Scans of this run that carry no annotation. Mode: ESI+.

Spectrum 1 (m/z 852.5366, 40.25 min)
BEGIN PEAKS
311.3806	57
341.4114	81
588.4196	122
634.4447	125
649.6820	89
667.6287	1000
669.5321	42
711.7758	102
747.5166	79
754.6779	131
765.4932	159
767.4271	46
792.6079	52
793.6654	53
796.5104	137
809.4788	123
834.6816	821
835.6534	55
END PEAKS

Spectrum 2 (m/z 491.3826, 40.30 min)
BEGIN PEAKS
168.9832	34
269.1891	45
277.3120	41
307.2119	35
329.2709	54
330.3094	35
340.9208	53
391.3895	40
403.0565	55
427.3506	49
431.2213	42
433.3510	52
445.5367	88
446.4154	395
455.4722	51
473.3609	1000
474.2276	106
482.9501	38
END PEAKS

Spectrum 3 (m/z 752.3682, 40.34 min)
BEGIN PEAKS
184.0572	659
185.1846	217
310.2859	120
341.2398	134
392.3323	176
393.3224	152
448.4353	149
473.4444	611
497.2315	123
572.6312	130
609.6364	130
610.6349	1000
611.5237	206
653.5928	812
654.6230	141
707.2853	205
733.5820	395
734.6056	269
END PEAKS

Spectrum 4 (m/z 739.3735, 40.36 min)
BEGIN PEAKS
267.2054	128
270.1953	127
281.2915	136
375.3329	518
376.7117	179
414.3214	118
587.2466	153
597.5530	815
598.5975	1000
614.5826	185
615.3581	187
639.1331	169
640.7319	213
668.1609	125
682.1241	177
684.4396	137
720.8353	270
721.6331	130
END PEAKS

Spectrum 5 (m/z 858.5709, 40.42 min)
BEGIN PEAKS
91.0545	21
105.0699	26
109.1020	28
110.0214	32
119.0860	32
120.9659	170
184.0731	277
207.9978	1000
464.8369	20
651.5315	180
673.5159	315
760.4323	22
771.4886	45
END PEAKS

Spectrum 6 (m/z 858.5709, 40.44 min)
BEGIN PEAKS
183.9224	27
207.9149	70
500.2621	20
651.6889	163
672.5807	39
673.6362	1000
674.6068	23
690.5726	22
691.5775	30
704.4816	23
717.5366	28
760.6074	129
771.5562	351
773.5209	21
799.6642	60
840.6016	46
END PEAKS

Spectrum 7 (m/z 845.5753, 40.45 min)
BEGIN PEAKS
131.1134	42
184.0730	448
185.0767	61
217.1588	157
219.1742	1000
246.8455	39
260.1653	64
328.0207	38
346.1776	89
385.1635	47
532.9459	44
662.4736	101
704.4951	147
715.9969	56
761.3854	42
778.5210	50
802.4719	67
END PEAKS

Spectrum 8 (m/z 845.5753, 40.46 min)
BEGIN PEAKS
183.9267	64
217.0247	83
219.1123	337
346.1349	153
506.2901	142
507.3171	90
564.3317	1000
576.3297	228
632.3303	875
660.6740	121
688.4027	114
704.5035	137
722.5614	101
744.4149	65
782.4977	122
786.5167	362
802.4088	407
827.6027	222
END PEAKS

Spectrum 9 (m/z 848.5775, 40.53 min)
BEGIN PEAKS
183.9688	1000
524.4147	35
553.3824	57
564.3372	21
663.5502	75
665.4238	63
707.5854	45
725.6182	55
761.5673	39
771.6031	84
789.5231	579
804.6545	29
805.5549	199
816.5005	25
830.5776	353
831.5770	24
848.5791	142
END PEAKS

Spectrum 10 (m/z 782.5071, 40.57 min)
BEGIN PEAKS
184.0732	157
219.1742	1000
260.1642	457
303.1700	212
346.1757	310
END PEAKS

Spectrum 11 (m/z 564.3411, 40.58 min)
BEGIN PEAKS
219.1742	1000
260.1642	321
346.1758	284
END PEAKS

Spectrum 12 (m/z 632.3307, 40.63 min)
BEGIN PEAKS
144.9128	52
163.0785	893
210.0975	78
265.3349	71
285.2093	59
341.3223	55
345.0307	63
410.2173	63
464.1171	273
465.3050	104
503.4763	50
531.3138	51
532.5476	75
546.6929	83
558.6528	103
572.5481	114
576.1465	1000
614.4302	152
END PEAKS

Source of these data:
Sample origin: Mus musculus
Mass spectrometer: LTQ Orbitrap Velos
Study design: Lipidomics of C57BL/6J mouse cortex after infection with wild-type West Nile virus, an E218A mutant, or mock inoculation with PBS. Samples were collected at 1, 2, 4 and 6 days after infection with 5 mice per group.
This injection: time: 6 days; strain: C57BL/6J; extract: MPLEx chloroform/methanol, lipid phase; method: LC-MS/MS lipidomics, positive mode, C18 150 mm; treatment: West Nile virus E218A mutant; material: brain cortex
Data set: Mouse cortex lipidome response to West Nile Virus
